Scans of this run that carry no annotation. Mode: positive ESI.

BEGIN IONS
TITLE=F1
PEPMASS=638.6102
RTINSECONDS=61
303.049 100
304.053 14
374.983 10
377.016 7
388.957 7
392.991 10
427.988 5
440.993 4
443.004 6
452.987 8
454.004 4
519.020 18
602.020 9
622.028 14
END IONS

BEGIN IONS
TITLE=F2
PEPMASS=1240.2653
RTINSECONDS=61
303.052 13
304.054 3
331.106 4
465.099 2
629.048 4
633.013 2
633.142 100
634.149 25
635.143 2
649.113 4
951.156 3
END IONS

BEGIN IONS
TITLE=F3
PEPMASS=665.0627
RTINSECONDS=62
98.024 7
388.950 8
390.951 7
392.987 20
415.982 10
440.982 7
452.989 8
519.030 7
521.032 8
540.027 10
558.014 12
602.033 9
622.029 100
623.047 18
END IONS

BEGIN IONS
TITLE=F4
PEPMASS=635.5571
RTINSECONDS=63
98.975 7
219.019 13
303.053 21
319.198 8
324.028 15
325.028 19
331.102 61
332.104 7
377.015 13
395.029 25
487.087 11
540.001 7
622.024 54
633.142 100
END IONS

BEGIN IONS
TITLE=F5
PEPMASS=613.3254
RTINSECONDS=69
267.028 3
303.049 100
304.053 23
335.163 3
558.021 6
END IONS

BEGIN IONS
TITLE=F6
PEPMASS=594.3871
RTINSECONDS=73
112.072 6
159.115 12
161.132 10
255.209 70
256.216 15
257.225 6
273.224 10
435.272 31
436.278 10
519.336 7
547.368 9
576.388 100
577.392 51
578.390 13
END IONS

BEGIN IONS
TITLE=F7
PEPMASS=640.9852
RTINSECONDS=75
291.175 7
456.002 7
518.004 14
538.005 6
540.005 15
562.003 8
563.004 8
582.013 10
601.942 5
602.021 100
603.025 22
619.951 6
637.988 5
END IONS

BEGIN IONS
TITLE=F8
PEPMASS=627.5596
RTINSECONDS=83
201.007 7
287.054 8
361.020 15
477.989 10
487.051 8
541.997 11
543.023 7
560.016 11
560.051 7
622.026 41
623.031 14
624.033 100
625.033 48
626.039 8
END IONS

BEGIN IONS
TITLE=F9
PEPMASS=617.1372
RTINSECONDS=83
287.053 19
288.057 13
308.033 14
309.037 19
331.102 100
332.105 33
335.167 37
379.034 13
393.970 17
455.988 14
471.082 12
475.999 13
477.985 37
540.006 27
END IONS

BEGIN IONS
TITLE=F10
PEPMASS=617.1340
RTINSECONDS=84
219.020 8
241.044 9
287.052 33
288.054 9
308.030 15
309.034 32
310.037 14
331.101 100
332.106 21
393.972 8
475.993 9
477.992 11
540.012 34
558.015 10
END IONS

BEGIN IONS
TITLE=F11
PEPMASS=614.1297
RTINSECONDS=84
185.041 9
219.018 15
287.054 100
288.058 14
303.045 10
308.029 26
309.036 10
331.100 86
361.017 21
362.023 14
379.029 19
403.044 10
469.054 11
558.005 9
END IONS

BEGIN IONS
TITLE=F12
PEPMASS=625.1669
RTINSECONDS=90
331.952 2
393.970 4
413.978 3
415.972 2
455.987 3
475.994 4
477.989 6
540.006 15
541.010 4
558.017 6
622.029 100
623.032 35
END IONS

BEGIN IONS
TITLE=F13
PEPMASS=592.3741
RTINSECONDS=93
85.027 5
112.073 14
129.040 5
147.038 5
251.167 5
255.212 12
287.052 24
335.167 6
447.857 5
574.372 100
575.375 24
576.385 42
577.386 20
592.380 7
END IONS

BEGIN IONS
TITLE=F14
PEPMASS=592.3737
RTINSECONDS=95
112.073 9
124.112 3
251.185 3
253.195 9
254.199 3
255.212 7
433.269 4
435.271 5
574.374 39
575.320 3
575.377 17
576.390 100
577.393 24
578.401 4
END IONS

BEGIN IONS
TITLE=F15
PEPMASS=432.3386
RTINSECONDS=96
112.075 16
113.079 3
161.131 5
255.209 4
271.205 3
273.220 10
412.320 4
413.323 3
414.337 100
415.338 29
416.339 5
END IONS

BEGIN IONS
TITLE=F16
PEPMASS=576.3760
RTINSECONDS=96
112.075 100
113.078 20
119.083 29
124.106 26
234.992 24
255.208 37
277.009 28
300.995 26
319.186 19
337.204 34
339.226 21
379.037 37
414.337 76
574.384 25
END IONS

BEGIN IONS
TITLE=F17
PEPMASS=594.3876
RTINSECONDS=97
112.074 10
253.194 2
255.210 4
574.372 5
576.389 100
577.393 36
578.395 6
END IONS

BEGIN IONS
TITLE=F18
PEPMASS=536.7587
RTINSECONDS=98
112.074 29
113.079 4
124.112 3
145.048 6
161.130 5
255.212 4
414.335 21
415.341 8
456.698 3
479.136 5
527.764 100
528.265 58
528.766 18
529.272 7
END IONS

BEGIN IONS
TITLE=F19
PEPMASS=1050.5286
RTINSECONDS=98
145.049 2
253.198 3
576.390 2
1030.529 6
1031.533 3
1032.536 100
1033.438 3
1033.540 43
1034.544 15
1035.551 3
1048.521 2
END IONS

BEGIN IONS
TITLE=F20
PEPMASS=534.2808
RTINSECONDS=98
85.027 4
97.028 4
112.075 20
124.110 5
127.037 7
145.049 9
161.132 7
255.210 5
414.336 48
415.341 7
479.133 4
527.764 100
528.265 51
528.767 11
END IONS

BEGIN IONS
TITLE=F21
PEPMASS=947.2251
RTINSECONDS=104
153.055 7
207.065 45
275.090 8
303.050 100
304.055 16
321.092 14
465.103 9
479.101 15
507.095 24
508.090 12
603.116 29
621.128 24
639.142 19
640.136 9
END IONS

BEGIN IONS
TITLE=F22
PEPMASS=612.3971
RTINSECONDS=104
153.017 12
161.133 13
177.053 20
255.210 59
256.213 15
263.054 8
273.221 12
303.084 75
304.088 13
435.275 26
576.390 100
577.393 38
578.392 12
594.399 9
END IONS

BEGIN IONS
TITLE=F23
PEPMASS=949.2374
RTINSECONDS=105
167.035 7
175.036 10
207.065 59
208.068 12
275.096 11
303.051 100
304.055 15
321.097 14
507.093 25
508.098 8
603.110 8
604.122 7
621.122 16
639.127 15
END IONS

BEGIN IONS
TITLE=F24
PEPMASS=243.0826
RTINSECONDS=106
103.053 10
118.063 7
130.063 13
145.077 12
157.063 6
170.071 31
172.086 100
173.087 11
198.066 83
199.068 15
200.081 14
216.076 67
217.080 14
243.085 40
END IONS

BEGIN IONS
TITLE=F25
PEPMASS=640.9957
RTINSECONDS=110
177.057 7
248.923 6
289.942 6
393.984 6
518.004 8
539.999 9
542.011 8
562.009 8
601.941 9
602.025 100
603.027 13
617.957 10
637.971 7
640.998 13
END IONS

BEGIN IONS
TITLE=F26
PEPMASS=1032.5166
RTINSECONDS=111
199.034 87
413.256 81
485.178 84
622.035 98
1028.628 100
END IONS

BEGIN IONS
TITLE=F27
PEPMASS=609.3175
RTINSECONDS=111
85.025 5
137.090 5
197.908 5
207.147 10
219.096 9
222.113 100
223.117 13
293.188 18
371.155 5
371.195 17
372.208 6
427.271 5
558.008 5
591.323 7
END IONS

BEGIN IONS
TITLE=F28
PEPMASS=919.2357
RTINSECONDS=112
97.029 3
145.027 6
149.023 2
167.033 13
177.054 59
178.057 4
227.069 3
245.079 8
291.086 21
292.088 3
303.050 100
304.054 15
309.097 4
465.100 3
END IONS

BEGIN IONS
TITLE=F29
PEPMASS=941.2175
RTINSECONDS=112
177.057 7
303.050 9
357.231 3
493.123 7
495.040 3
622.027 5
639.187 52
640.193 15
641.202 4
650.861 3
941.230 100
END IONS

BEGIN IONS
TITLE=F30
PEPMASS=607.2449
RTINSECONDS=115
123.045 54
126.089 49
163.032 49
203.022 86
222.110 100
248.033 48
293.188 54
295.136 52
303.058 49
321.209 51
371.197 51
372.761 53
417.176 62
605.319 57
END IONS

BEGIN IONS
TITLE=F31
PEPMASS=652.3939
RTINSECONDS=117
161.093 6
165.080 7
178.123 7
182.117 10
255.211 45
319.242 6
435.272 15
545.346 27
574.371 22
575.377 10
592.382 100
593.386 42
634.387 17
635.403 10
END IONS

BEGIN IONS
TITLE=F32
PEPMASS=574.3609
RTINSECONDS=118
101.018 13
122.093 13
126.128 15
147.115 15
157.099 22
159.116 21
253.195 100
255.209 31
271.207 24
433.261 17
556.348 13
558.379 72
559.377 17
572.027 17
END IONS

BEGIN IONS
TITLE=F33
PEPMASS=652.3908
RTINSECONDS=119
121.062 14
161.098 6
165.090 6
255.210 46
273.218 8
435.275 13
545.346 23
546.350 8
574.373 32
575.380 11
592.383 100
593.386 32
594.392 7
634.392 11
END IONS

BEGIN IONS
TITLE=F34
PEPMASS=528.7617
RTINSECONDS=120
107.083 16
114.091 27
119.087 16
127.036 26
145.048 39
147.112 16
148.118 16
161.131 43
255.214 49
416.351 100
417.359 47
457.207 24
479.138 31
519.767 39
END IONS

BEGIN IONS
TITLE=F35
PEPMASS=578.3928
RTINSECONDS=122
114.089 9
126.126 6
145.099 6
147.116 11
159.114 6
161.132 33
173.131 6
255.210 100
256.213 19
273.221 13
435.276 20
560.394 44
561.397 15
576.388 10
END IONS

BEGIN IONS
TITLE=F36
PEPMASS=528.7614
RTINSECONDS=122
114.090 18
115.037 20
126.127 23
127.037 13
161.132 82
163.059 14
255.211 43
416.351 100
417.357 21
457.207 39
457.707 18
479.134 22
519.766 36
520.263 18
END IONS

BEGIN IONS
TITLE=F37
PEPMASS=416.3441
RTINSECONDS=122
114.089 9
147.117 9
149.131 12
159.117 15
161.129 83
162.137 10
163.114 11
187.146 11
255.209 82
256.210 11
273.221 100
274.225 20
398.341 41
414.336 21
END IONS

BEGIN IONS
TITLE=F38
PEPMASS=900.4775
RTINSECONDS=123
127.040 35
145.050 60
161.131 46
163.061 40
255.212 88
256.218 41
273.219 28
287.056 99
303.045 33
396.329 43
414.338 100
415.331 27
595.115 35
622.024 31
END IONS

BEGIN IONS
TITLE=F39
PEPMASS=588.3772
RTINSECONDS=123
121.098 19
136.074 31
147.117 29
163.113 20
168.001 25
253.185 38
261.143 22
335.168 19
417.352 23
557.932 18
558.021 88
570.381 100
571.375 46
573.353 25
END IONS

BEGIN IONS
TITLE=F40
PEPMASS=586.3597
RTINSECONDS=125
134.096 20
135.096 5
136.111 45
137.115 9
147.113 5
157.100 6
211.148 5
253.194 32
388.305 8
558.016 19
559.018 6
568.364 100
569.364 31
570.373 13
END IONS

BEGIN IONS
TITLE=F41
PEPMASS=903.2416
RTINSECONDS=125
145.030 7
149.021 4
167.033 18
177.054 71
178.057 5
245.080 11
287.055 100
288.055 17
291.087 16
292.091 7
303.052 5
309.090 4
900.488 8
901.490 6
END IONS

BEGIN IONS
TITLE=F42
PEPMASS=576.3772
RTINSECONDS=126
135.116 10
142.121 15
147.115 9
159.116 7
161.132 18
255.210 100
256.213 22
273.219 12
396.324 18
397.328 8
414.335 16
435.274 15
436.277 7
560.390 5
END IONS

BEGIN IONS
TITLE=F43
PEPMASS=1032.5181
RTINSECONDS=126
145.049 24
163.058 24
255.207 41
273.212 30
396.329 26
397.328 14
414.336 100
415.339 32
576.312 14
576.397 17
577.384 16
1028.508 34
1029.529 27
1030.505 23
END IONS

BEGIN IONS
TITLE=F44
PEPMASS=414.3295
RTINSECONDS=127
105.067 7
107.086 6
135.118 6
142.123 8
161.131 23
223.090 6
255.210 20
256.219 6
273.219 50
369.332 6
386.337 6
398.330 6
412.327 9
414.335 100
END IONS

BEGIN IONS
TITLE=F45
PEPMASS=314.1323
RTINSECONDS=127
91.054 10
93.069 9
117.031 21
121.064 45
122.066 7
123.045 6
145.028 56
146.035 6
149.060 20
177.055 100
178.058 12
205.050 6
229.067 5
236.114 4
END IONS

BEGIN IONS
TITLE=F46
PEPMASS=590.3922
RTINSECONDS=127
136.110 41
140.105 43
161.130 34
253.197 22
255.211 100
256.218 20
273.217 26
435.267 35
570.382 72
571.380 26
572.396 35
573.398 17
574.384 25
588.387 93
END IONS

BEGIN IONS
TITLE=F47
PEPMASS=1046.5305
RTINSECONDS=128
136.113 10
140.107 28
145.051 6
163.060 9
255.213 11
273.221 15
295.101 7
413.335 5
574.369 6
1026.533 27
1027.514 9
1030.525 13
1044.544 100
1046.542 50
END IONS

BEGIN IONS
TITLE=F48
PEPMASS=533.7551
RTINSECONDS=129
127.040 10
134.096 100
135.099 28
136.110 45
140.105 34
145.049 12
161.133 22
164.105 9
255.208 23
412.321 9
426.332 10
457.207 9
479.139 10
533.762 25
END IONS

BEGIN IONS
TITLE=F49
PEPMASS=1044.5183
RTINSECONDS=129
115.035 37
140.102 70
145.047 39
212.107 27
253.197 28
255.202 52
295.105 38
435.280 46
603.070 82
622.029 36
1026.530 100
1027.530 46
1028.549 35
1030.533 41
END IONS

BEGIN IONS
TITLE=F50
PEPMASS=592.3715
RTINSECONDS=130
140.105 49
147.114 10
161.132 25
173.127 7
253.194 9
255.209 100
256.214 17
273.222 8
435.271 27
436.276 9
546.373 7
574.373 26
575.370 12
590.394 7
END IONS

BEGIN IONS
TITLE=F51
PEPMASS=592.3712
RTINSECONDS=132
140.106 43
147.117 8
161.132 27
255.210 100
256.211 27
273.220 9
274.224 6
435.274 28
436.274 11
546.386 8
574.374 31
575.373 9
576.384 12
578.412 7
END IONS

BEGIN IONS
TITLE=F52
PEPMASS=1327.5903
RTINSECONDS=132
97.026 12
163.061 14
181.117 7
259.076 10
271.207 5
295.101 15
325.117 12
397.306 15
415.321 100
416.323 15
417.338 40
577.380 11
578.377 7
579.387 16
END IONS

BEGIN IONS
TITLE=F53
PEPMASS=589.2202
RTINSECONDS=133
140.106 37
145.102 7
161.129 11
195.088 6
253.194 16
255.210 85
273.223 8
284.123 9
306.111 100
307.113 26
435.273 30
558.018 15
570.391 7
574.370 24
END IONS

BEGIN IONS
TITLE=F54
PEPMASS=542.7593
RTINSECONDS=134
85.027 27
124.108 44
127.038 23
145.048 35
147.115 55
156.099 22
157.101 58
159.113 22
161.134 29
253.190 49
414.333 100
415.338 40
509.145 43
533.763 25
END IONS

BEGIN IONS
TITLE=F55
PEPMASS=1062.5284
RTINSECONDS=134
97.030 13
145.047 57
163.059 25
253.197 26
271.205 13
284.126 18
325.112 34
396.324 51
397.335 16
414.337 100
415.336 30
576.391 33
577.388 24
1028.525 15
END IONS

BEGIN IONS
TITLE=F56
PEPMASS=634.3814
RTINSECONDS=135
131.085 5
149.095 11
157.101 5
253.195 39
254.198 8
271.206 18
433.258 13
545.348 20
546.348 8
556.365 7
574.373 100
575.376 42
576.378 7
616.383 9
END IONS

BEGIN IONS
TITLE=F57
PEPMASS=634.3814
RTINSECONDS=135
149.095 13
157.101 8
163.111 6
253.194 47
254.198 9
271.205 17
433.258 12
545.346 17
546.350 6
556.363 8
574.372 100
575.376 37
576.379 6
616.385 9
END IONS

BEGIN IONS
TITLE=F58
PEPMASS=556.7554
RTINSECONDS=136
131.084 11
145.049 8
149.095 23
157.101 12
163.111 12
253.194 23
412.318 11
456.199 39
456.701 18
517.752 8
518.251 9
526.755 100
527.257 61
527.759 19
END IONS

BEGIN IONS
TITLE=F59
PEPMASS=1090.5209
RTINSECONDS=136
145.048 11
149.094 7
163.059 7
253.194 14
271.205 7
295.104 4
325.111 3
365.282 8
394.307 4
412.318 5
1030.521 100
1031.525 50
1032.528 18
1072.530 4
END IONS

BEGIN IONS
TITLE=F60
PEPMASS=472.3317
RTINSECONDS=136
121.100 12
149.094 32
157.102 14
163.110 14
253.194 59
254.197 14
271.205 100
272.210 15
383.291 26
384.297 12
394.310 19
412.322 95
413.324 29
454.333 14
END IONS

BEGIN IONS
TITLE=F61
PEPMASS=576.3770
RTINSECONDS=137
114.090 12
121.100 6
124.111 7
126.126 11
133.099 8
147.116 13
157.100 28
159.116 10
253.194 100
254.198 20
271.205 22
558.378 93
559.381 34
560.383 7
END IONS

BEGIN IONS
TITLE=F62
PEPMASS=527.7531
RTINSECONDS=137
126.126 12
145.048 19
147.116 11
157.100 24
253.195 37
414.336 66
415.339 21
456.198 49
456.700 23
461.741 21
479.136 16
518.758 100
519.257 65
519.758 24
END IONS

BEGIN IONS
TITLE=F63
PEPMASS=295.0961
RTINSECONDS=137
85.027 64
97.027 96
98.030 11
99.032 6
103.036 7
109.025 17
115.037 100
116.040 9
125.020 5
127.036 16
133.047 10
145.047 36
147.049 7
193.043 6
END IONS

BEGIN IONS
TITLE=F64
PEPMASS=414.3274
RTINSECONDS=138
114.090 12
121.099 11
126.126 12
133.100 13
147.115 19
157.100 34
159.116 24
175.111 21
253.194 100
254.198 18
271.204 73
272.208 13
396.325 85
397.329 26
END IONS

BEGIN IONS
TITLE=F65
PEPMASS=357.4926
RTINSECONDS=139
107.086 19
133.101 22
157.100 28
159.118 18
161.131 18
177.007 17
189.003 18
201.006 34
213.005 20
219.018 61
237.027 100
253.191 36
261.026 33
279.039 40
END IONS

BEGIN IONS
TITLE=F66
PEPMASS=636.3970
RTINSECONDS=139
149.095 11
161.131 8
255.210 43
256.213 8
273.220 7
435.273 29
436.276 8
547.361 17
548.365 6
558.378 7
576.388 100
577.391 36
578.395 7
618.399 10
END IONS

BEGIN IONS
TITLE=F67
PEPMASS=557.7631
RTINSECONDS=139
149.094 11
161.131 12
255.210 9
414.335 7
457.205 59
457.707 28
458.208 9
518.757 10
519.254 12
519.755 6
527.762 100
528.264 54
528.766 19
529.268 5
END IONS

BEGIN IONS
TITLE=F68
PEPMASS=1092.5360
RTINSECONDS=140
145.048 6
149.095 4
163.059 7
255.210 7
273.220 8
295.103 3
325.112 3
414.336 3
1003.509 3
1032.536 100
1033.540 53
1034.542 18
1035.541 3
1074.551 3
END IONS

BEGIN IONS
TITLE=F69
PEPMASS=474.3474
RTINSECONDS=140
149.094 21
161.131 34
163.111 9
255.210 32
256.214 6
273.220 100
274.223 20
385.308 26
386.313 8
396.324 14
397.321 6
414.334 90
415.338 28
456.347 11
END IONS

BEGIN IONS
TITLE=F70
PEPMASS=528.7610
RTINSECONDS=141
145.048 22
161.131 44
255.209 37
358.171 25
416.351 96
417.355 30
457.206 89
457.707 39
458.210 12
462.748 16
479.136 14
519.766 100
520.265 68
520.766 26
END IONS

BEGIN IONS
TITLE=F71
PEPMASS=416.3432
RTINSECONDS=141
114.089 9
124.110 7
126.126 11
147.115 17
159.116 11
161.131 100
162.135 12
173.132 8
255.210 72
256.213 15
273.220 98
274.224 20
398.340 89
399.343 26
END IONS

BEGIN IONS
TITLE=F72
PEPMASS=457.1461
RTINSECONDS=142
85.027 42
97.026 59
109.027 16
115.037 63
127.037 62
133.048 22
145.048 100
146.051 6
163.059 16
199.073 6
223.058 8
241.070 14
259.081 6
295.102 6
END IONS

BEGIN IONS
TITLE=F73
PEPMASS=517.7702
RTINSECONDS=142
97.026 5
115.037 4
127.037 5
145.048 9
147.115 3
161.131 8
163.059 3
255.210 15
256.213 4
273.220 7
398.342 4
416.351 100
417.354 28
418.357 4
END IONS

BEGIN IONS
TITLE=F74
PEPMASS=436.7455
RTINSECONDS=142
97.027 3
115.037 2
145.047 3
147.114 2
161.131 10
255.209 12
256.214 2
273.219 9
274.226 2
398.341 7
399.341 2
416.351 100
417.354 28
418.360 4
END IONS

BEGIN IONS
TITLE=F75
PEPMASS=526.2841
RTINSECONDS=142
127.038 12
145.048 23
161.131 35
255.209 34
358.171 17
416.351 100
417.354 27
457.205 73
457.706 29
462.749 15
479.136 12
519.765 85
520.264 48
520.766 14
END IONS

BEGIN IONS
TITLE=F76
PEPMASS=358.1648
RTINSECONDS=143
98.974 25
147.115 27
158.996 33
159.115 21
161.131 100
173.132 23
189.005 27
201.007 50
219.016 81
237.027 88
255.209 46
261.029 22
273.221 24
279.036 48
END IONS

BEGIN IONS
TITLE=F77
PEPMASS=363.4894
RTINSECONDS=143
147.117 15
158.971 15
161.131 46
173.133 15
174.970 16
186.966 22
198.968 30
216.979 40
234.988 100
255.209 28
273.220 15
276.999 66
288.999 27
313.000 21
END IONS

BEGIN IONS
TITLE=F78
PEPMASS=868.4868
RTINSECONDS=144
866.487 100
END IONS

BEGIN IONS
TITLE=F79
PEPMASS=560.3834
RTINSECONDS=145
149.095 26
161.131 28
237.022 17
255.211 17
363.061 28
389.707 17
416.350 49
457.205 51
470.734 17
527.763 71
528.261 34
528.773 29
557.776 17
558.378 100
END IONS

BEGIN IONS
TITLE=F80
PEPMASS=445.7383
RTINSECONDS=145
161.136 11
163.028 15
181.037 18
189.038 17
207.049 12
233.073 11
251.081 24
255.206 12
277.098 12
398.342 100
399.343 37
416.350 11
428.315 11
430.324 22
END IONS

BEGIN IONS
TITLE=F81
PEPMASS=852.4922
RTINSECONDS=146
850.491 100
END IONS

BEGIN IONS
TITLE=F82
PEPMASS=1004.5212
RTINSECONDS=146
114.089 14
115.037 22
133.050 14
163.059 18
211.061 12
255.210 41
273.221 47
398.339 34
416.352 100
417.358 26
435.273 19
578.404 36
986.534 13
1002.524 16
END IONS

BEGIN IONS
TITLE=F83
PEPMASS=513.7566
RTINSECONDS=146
97.026 35
114.089 24
124.109 17
145.100 17
147.114 22
161.132 77
255.209 43
398.343 27
416.353 100
442.198 41
442.701 16
449.126 42
504.755 51
505.253 23
END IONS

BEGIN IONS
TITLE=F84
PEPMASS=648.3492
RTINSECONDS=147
89.056 25
121.061 28
133.085 76
144.077 38
177.109 100
179.111 23
188.102 25
221.136 42
283.178 23
613.335 22
645.266 36
645.359 25
645.845 29
646.357 25
END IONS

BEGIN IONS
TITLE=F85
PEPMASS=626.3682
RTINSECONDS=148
133.085 4
393.972 3
468.247 6
476.993 4
477.990 3
478.993 5
540.007 4
541.006 15
542.010 5
559.016 5
593.333 3
622.029 5
623.031 100
624.035 34
END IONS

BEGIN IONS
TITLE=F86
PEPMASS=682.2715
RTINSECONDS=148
147.042 8
175.036 2
177.055 4
179.070 11
207.064 37
208.067 3
221.079 100
222.084 12
403.137 3
623.207 6
END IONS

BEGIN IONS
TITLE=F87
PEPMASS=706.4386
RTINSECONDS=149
165.090 1
222.109 1
223.077 1
308.082 1
355.119 1
399.117 1
399.327 1
414.334 1
416.353 1
417.342 1
535.276 1
602.016 1
704.432 10
706.449 100
END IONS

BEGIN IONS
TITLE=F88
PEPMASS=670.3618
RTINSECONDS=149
89.059 26
133.084 100
144.076 31
166.089 37
177.111 93
188.098 40
210.119 26
221.137 33
283.174 40
602.025 25
657.350 22
667.364 72
667.868 37
668.367 34
END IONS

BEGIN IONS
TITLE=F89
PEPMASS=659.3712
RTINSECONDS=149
89.058 40
131.067 9
133.084 100
134.088 21
144.074 10
177.110 84
178.119 8
181.048 8
221.140 25
283.174 16
463.248 8
479.254 11
602.018 11
657.357 11
END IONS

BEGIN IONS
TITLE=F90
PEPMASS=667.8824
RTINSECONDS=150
89.057 32
133.084 100
144.073 7
166.090 8
177.111 53
221.135 13
277.096 7
283.174 13
309.192 9
421.088 7
463.096 18
540.015 7
602.032 12
622.035 41
END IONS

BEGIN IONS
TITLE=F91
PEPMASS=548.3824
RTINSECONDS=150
114.089 11
145.048 9
147.117 15
161.132 49
173.128 7
187.148 10
255.212 100
256.211 28
405.258 27
406.267 17
416.358 8
494.016 8
530.381 46
531.384 17
END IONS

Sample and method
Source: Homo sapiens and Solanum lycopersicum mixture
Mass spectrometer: maXis
Study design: Benchmark dataset of defined mixtures of four extracts (NIST human serum, two human fecal samples, tomato seedling) at different ratios, run in triplicate. Three chromatographic conditions were run on a qTOF to test ordination methods.
This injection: material: mixture of human serum (NIST SRM 1950), human fecal extracts and tomato seedling extract; serum percent: 0; extract: 70/30 methanol/water, SPE Oasis HLB
Study: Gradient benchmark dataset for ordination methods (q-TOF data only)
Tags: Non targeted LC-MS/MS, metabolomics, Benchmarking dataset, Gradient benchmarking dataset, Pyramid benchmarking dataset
